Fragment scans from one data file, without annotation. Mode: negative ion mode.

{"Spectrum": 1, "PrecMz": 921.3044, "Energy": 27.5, "mz_array": [151.0028,243.0294,271.0249,299.0198,300.0273,301.0354,302.0385,447.0930,775.2444,921.3024], "intensity_array": [14,7,60,66,40,100,6,38,13,43]}

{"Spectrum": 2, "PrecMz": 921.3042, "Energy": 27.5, "mz_array": [151.0028,178.9980,243.0293,255.0300,271.0251,300.0278,301.0354,302.0397,447.0935,448.0968], "intensity_array": [10,4,5,12,27,56,45,4,100,9]}

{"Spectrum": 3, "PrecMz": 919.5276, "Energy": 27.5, "mz_array": [71.0127,101.0234,223.1335,255.2320,300.3621,397.1341,415.1431,601.3801,603.2651,880.3603], "intensity_array": [27,11,100,74,11,56,17,11,13,13]}

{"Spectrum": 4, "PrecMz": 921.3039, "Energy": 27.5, "mz_array": [151.0028,178.9979,243.0301,255.0299,271.0249,300.0276,301.0352,447.0933,448.0967,473.1664], "intensity_array": [9,5,5,16,32,64,49,100,10,5]}

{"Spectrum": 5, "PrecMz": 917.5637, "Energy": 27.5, "mz_array": [195.1384,223.1337,275.2016,293.2125,294.2159], "intensity_array": [7,6,3,100,7]}

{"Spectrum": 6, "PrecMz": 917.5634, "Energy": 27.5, "mz_array": [71.0126,87.0075,96.9590,121.1013,171.1019,275.2018,276.2046,293.2126,294.2158,623.3442], "intensity_array": [4,4,3,16,43,77,5,100,8,10]}

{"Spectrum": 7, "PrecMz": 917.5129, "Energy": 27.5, "mz_array": [71.0127,89.0232,96.9589,101.0234,209.1179,211.1330,227.1294,277.2175,379.1248,397.1355], "intensity_array": [24,8,16,11,100,9,12,45,8,31]}

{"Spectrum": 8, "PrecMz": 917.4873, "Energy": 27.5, "mz_array": [71.0126,78.9578,101.0234,201.1126,209.1178,227.1290,255.2330,397.1353,653.3754,917.4767], "intensity_array": [52,24,28,85,85,25,82,100,23,78]}

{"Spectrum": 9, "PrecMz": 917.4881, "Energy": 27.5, "mz_array": [71.0125,112.9871,142.9979,174.0163,201.1131,209.1178,211.1335,255.2325,277.2173,397.1363], "intensity_array": [38,28,34,39,50,55,71,57,100,43]}

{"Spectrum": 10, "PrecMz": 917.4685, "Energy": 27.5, "mz_array": [71.0125,96.9589,101.0234,223.1337,277.2175,379.1277,397.1373,415.1424,621.2784,917.4723], "intensity_array": [22,24,19,100,59,16,53,16,19,41]}

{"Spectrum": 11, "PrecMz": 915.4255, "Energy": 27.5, "mz_array": [226.0267,243.0296,254.0221,255.0290,271.0249,272.0301,300.0276,301.0347,463.0884,464.0913], "intensity_array": [4,11,4,4,44,4,47,12,100,7]}

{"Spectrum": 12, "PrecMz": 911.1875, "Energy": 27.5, "mz_array": [255.0300,271.0247,287.0197,299.0198,300.0274,301.0349,316.0223,317.0299,447.0931,463.0881], "intensity_array": [10,30,10,10,29,22,40,36,49,100]}

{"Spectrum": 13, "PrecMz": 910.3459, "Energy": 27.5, "mz_array": [128.0344,272.0893,476.1674,477.1740,491.1907,517.2266,535.1812,605.2203,637.2493,638.2524], "intensity_array": [4,4,8,5,3,5,11,13,100,17]}

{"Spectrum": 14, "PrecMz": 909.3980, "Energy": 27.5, "mz_array": [71.0126,72.9918,75.0075,85.0283,87.0077,99.0077,111.0077,113.0233,491.2136,492.2169], "intensity_array": [13,3,13,18,5,5,3,15,100,7]}

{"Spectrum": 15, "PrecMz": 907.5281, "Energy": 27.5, "mz_array": [71.0126,78.9579,99.0076,163.1126,181.1226,207.1027,225.1127,243.1230,283.2644,907.5303], "intensity_array": [14,13,17,10,17,23,25,12,32,100]}

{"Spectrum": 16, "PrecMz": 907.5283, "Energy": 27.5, "mz_array": [71.0126,99.0076,101.0234,181.1225,207.1024,225.1130,283.2648,397.1341,889.5175,907.5289], "intensity_array": [18,13,13,13,23,41,48,13,14,100]}

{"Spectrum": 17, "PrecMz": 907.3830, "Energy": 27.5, "mz_array": [71.0126,75.0074,85.0283,87.0076,89.0232,99.0076,113.0235,249.0614,889.3738,907.3825], "intensity_array": [48,21,34,13,14,13,28,22,17,100]}

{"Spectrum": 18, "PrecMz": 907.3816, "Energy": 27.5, "mz_array": [71.0126,72.9919,75.0075,85.0282,99.0076,113.0234,249.0617,267.0721,889.3698,907.3818], "intensity_array": [44,12,25,34,15,25,21,13,18,100]}

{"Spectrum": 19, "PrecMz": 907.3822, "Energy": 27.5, "mz_array": [71.0125,75.0075,85.0283,113.0233,249.0618,271.0249,299.0196,300.0273,889.3755,907.3898], "intensity_array": [66,38,58,38,25,45,39,32,68,100]}

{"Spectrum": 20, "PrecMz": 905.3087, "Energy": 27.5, "mz_array": [96.9590,151.0028,178.9982,243.0294,255.0297,271.0247,300.0275,301.0351,447.0932,448.0970], "intensity_array": [4,10,4,6,15,30,60,44,100,7]}

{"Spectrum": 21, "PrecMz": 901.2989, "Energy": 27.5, "mz_array": [93.0334,119.0492,137.0233,145.0287,163.0394,173.0448,191.0555,233.0664,319.0821,379.1034], "intensity_array": [22,12,9,12,9,62,17,100,14,16]}

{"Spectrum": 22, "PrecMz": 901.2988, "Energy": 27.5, "mz_array": [93.0333,119.0492,137.0235,145.0285,163.0391,173.0447,191.0554,233.0663,319.0822,379.1035], "intensity_array": [15,8,7,9,7,41,12,100,13,18]}

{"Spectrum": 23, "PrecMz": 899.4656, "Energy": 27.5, "mz_array": [71.0126,87.0076,89.0233,175.0241,197.1179,211.1334,241.1444,277.2172,279.2330,899.4646], "intensity_array": [38,28,19,26,44,87,39,100,19,73]}

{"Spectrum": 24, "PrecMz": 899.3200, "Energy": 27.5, "mz_array": [71.0126,75.0075,85.0283,87.0076,99.0077,101.0234,113.0234,289.0733,467.2136,468.2172], "intensity_array": [15,16,19,5,5,5,17,5,100,10]}

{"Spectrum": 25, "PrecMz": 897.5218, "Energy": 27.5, "mz_array": [71.0125,97.0287,135.0289,171.1017,197.1179,211.1326,253.0926,291.1968,309.2073,310.2112], "intensity_array": [8,9,8,8,8,8,15,44,100,8]}

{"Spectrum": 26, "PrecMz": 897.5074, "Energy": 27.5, "mz_array": [69.9651,71.0126,89.0232,101.0235,135.0289,201.1127,225.1126,255.2329,397.1349,897.5072], "intensity_array": [12,23,15,16,11,51,13,55,12,100]}

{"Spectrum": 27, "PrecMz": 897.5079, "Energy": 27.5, "mz_array": [71.0126,75.0075,89.0233,101.0232,171.1019,207.1024,221.1175,255.2327,397.1353,897.5038], "intensity_array": [100,50,20,18,53,13,16,64,42,14]}

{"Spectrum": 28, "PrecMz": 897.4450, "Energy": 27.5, "mz_array": [71.0126,75.0075,89.0231,135.0290,175.0240,211.1335,253.0926,255.2331,277.2173,309.2061], "intensity_array": [7,48,8,100,6,42,7,7,62,5]}

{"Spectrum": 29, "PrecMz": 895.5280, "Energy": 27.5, "mz_array": [71.0127,78.9578,80.9639,89.0231,113.0232,209.1179,227.1285,255.2327,379.1244,397.1337], "intensity_array": [19,18,18,18,16,100,15,64,14,40]}

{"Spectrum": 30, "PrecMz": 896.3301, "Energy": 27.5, "mz_array": [128.0343,143.0454,272.0885,306.0777,513.2292,514.2363,547.2178,591.2078,623.2336,624.2350], "intensity_array": [9,9,8,8,11,8,31,26,100,16]}

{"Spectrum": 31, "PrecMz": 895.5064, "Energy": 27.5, "mz_array": [97.0285,171.1021,209.1185,245.1913,253.0927,289.1816,291.1969,307.1920,309.2075,310.2103], "intensity_array": [9,9,19,11,33,86,60,70,100,9]}

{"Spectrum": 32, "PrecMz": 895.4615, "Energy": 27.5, "mz_array": [71.0126,89.0232,101.0233,211.1335,220.1465,221.1541,236.1049,293.1761,397.1355,835.4127], "intensity_array": [26,9,10,100,9,21,20,13,23,15]}

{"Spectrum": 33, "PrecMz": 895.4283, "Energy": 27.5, "mz_array": [71.0126,207.1023,211.1336,221.1540,236.1050,293.1758,397.1361,835.4136,836.4113,895.4368], "intensity_array": [63,20,58,30,22,17,17,100,18,67]}

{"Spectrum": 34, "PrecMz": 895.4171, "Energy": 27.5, "mz_array": [71.0126,89.0232,101.0234,183.1383,207.1022,211.1336,225.1132,397.1351,609.2772,835.4126], "intensity_array": [37,10,11,8,11,100,8,23,8,7]}

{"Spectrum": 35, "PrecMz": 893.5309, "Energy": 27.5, "mz_array": [71.0124,78.9847,79.9562,80.9640,94.9798,122.9747,152.9851,164.9853,225.0074,893.5303], "intensity_array": [7,9,27,90,22,6,10,14,25,100]}

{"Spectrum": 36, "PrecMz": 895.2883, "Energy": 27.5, "mz_array": [71.0126,145.0284,165.0548,173.0446,191.0561,195.0657,233.0664,319.0838,379.1029,489.1621], "intensity_array": [6,6,7,26,9,6,100,12,13,7]}

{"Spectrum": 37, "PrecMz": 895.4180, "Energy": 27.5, "mz_array": [71.0126,89.0233,101.0232,109.0649,207.1024,211.1335,225.1129,397.1357,817.3893,835.4114], "intensity_array": [100,22,18,19,41,61,33,21,19,25]}

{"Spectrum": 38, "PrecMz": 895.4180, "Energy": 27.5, "mz_array": [71.0126,89.0232,101.0233,207.1024,211.1337,225.1128,397.1353,817.3873,835.4117,895.4309], "intensity_array": [100,19,19,43,99,30,30,21,34,23]}

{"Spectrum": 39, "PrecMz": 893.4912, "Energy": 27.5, "mz_array": [101.0233,125.0963,163.1123,185.1179,191.1437,209.1179,245.1908,253.0929,289.1812,307.1917], "intensity_array": [9,9,10,11,10,23,23,15,100,93]}

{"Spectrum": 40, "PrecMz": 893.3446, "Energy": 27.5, "mz_array": [99.0076,175.0393,190.0629,191.0705,194.0578,205.0864,209.0813,359.1498,503.1773,893.3480], "intensity_array": [34,35,44,39,50,35,88,100,81,54]}

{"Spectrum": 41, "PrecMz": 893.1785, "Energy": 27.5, "mz_array": [107.0128,151.0027,152.0106,169.0135,178.9979,255.0294,271.0244,601.0618,747.1201,893.1781], "intensity_array": [22,62,20,16,83,17,20,22,61,100]}

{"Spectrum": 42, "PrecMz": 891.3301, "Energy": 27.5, "mz_array": [136.0156,151.0391,166.0263,179.0344,181.0499,194.0578,209.0814,387.1453,503.1769,891.3250], "intensity_array": [54,61,39,34,36,40,100,39,94,33]}

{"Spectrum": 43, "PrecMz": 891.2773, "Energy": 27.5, "mz_array": [71.0126,72.9916,75.0075,85.0283,87.0075,99.0076,101.0231,113.0233,445.1349,446.1382], "intensity_array": [16,3,17,18,4,6,4,19,100,6]}

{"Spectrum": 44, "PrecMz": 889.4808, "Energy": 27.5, "mz_array": [71.0126,89.0232,101.0232,113.0232,125.0233,171.1019,209.1178,277.2173,379.1247,397.1349], "intensity_array": [18,15,11,10,10,100,9,75,13,46]}

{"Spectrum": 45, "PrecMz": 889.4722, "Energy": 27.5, "mz_array": [99.9247,116.9275,171.1023,209.1183,307.1919,309.2072,325.2020,543.2813,835.4866,889.4776], "intensity_array": [10,100,12,30,51,60,19,22,13,20]}

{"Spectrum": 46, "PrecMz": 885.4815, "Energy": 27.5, "mz_array": [61.9871,71.0126,89.0232,101.0234,183.1384,277.2175,397.1357,885.4839], "intensity_array": [100,5,4,3,10,10,3,18]}

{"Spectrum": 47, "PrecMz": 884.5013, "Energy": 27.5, "mz_array": [61.9871], "intensity_array": [100]}

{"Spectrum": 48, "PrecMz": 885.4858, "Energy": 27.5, "mz_array": [61.9871,71.0126,80.9640,89.0233,101.0233,183.1385,227.1287,277.2175,397.1350,885.4837], "intensity_array": [45,26,10,15,17,66,8,36,16,100]}

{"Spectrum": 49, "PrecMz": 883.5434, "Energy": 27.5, "mz_array": [61.9871,71.0125,80.9639,171.1016,207.1020,211.1336,225.1124,253.0934,277.2177,327.2179], "intensity_array": [64,32,64,38,43,33,29,28,92,100]}

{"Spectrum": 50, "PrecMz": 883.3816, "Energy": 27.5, "mz_array": [71.0126,72.9920,75.0076,85.0284,87.0076,89.0233,99.0074,113.0234,707.3494,883.3820], "intensity_array": [60,19,38,39,19,18,17,36,65,100]}

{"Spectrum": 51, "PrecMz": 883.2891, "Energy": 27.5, "mz_array": [93.0334,96.9589,119.0493,145.0287,163.0393,173.0448,191.0554,319.0823,623.2336,839.2995], "intensity_array": [25,12,100,30,57,33,12,49,12,31]}

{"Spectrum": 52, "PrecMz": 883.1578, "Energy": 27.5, "mz_array": [255.0294,271.0249,287.0197,299.0196,300.0275,301.0351,316.0225,317.0300,433.0779,449.0727], "intensity_array": [10,31,14,12,32,27,46,50,44,100]}

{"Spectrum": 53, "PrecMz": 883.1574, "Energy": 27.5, "mz_array": [271.0248,287.0200,299.0199,300.0273,301.0348,316.0225,317.0296,433.0777,449.0727,450.0757], "intensity_array": [35,15,15,25,13,36,24,36,100,10]}

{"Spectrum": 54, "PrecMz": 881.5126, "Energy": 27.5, "mz_array": [71.0125,89.0231,101.0233,201.1127,209.1178,211.1335,255.2328,277.2173,397.1350,415.1461], "intensity_array": [30,19,17,71,100,23,69,35,64,12]}

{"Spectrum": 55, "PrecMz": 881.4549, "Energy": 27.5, "mz_array": [71.0126,142.9977,174.0165,175.0238,201.1129,209.1180,211.1335,255.2330,277.2176,397.1354], "intensity_array": [31,32,35,29,42,59,59,49,100,34]}

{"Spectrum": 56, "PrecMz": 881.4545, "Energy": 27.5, "mz_array": [71.0126,112.9869,115.0026,142.9976,174.0162,175.0240,201.1126,209.1179,211.1334,277.2174], "intensity_array": [20,25,20,32,46,27,15,19,100,75]}

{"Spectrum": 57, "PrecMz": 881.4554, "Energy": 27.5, "mz_array": [71.0126,87.0077,112.9870,115.0027,142.9979,174.0163,175.0242,209.1183,211.1336,277.2175], "intensity_array": [21,13,26,17,31,40,27,17,100,82]}

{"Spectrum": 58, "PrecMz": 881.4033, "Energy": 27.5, "mz_array": [71.0126,101.0235,209.1178,211.1334,213.1492,227.1283,241.1443,253.0928,651.3366,669.3503], "intensity_array": [13,9,100,48,10,14,24,9,10,13]}

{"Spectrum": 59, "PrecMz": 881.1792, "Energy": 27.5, "mz_array": [151.0028,178.9980,243.0295,255.0299,271.0249,300.0276,301.0352,433.0776,434.0809,447.0938], "intensity_array": [13,8,8,22,43,100,87,76,6,59]}

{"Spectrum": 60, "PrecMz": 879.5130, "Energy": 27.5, "mz_array": [71.0126,101.0232,171.1016,209.1178,253.0928,255.2321,289.1814,293.2123,307.1912,397.1346], "intensity_array": [32,9,17,10,22,18,39,100,41,14]}

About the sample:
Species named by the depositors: Albizia julibrissin
Acquired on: Q Exactive
Title: Reference metabolome of Albizia julibrissin, several tissues, redundant spectra removed
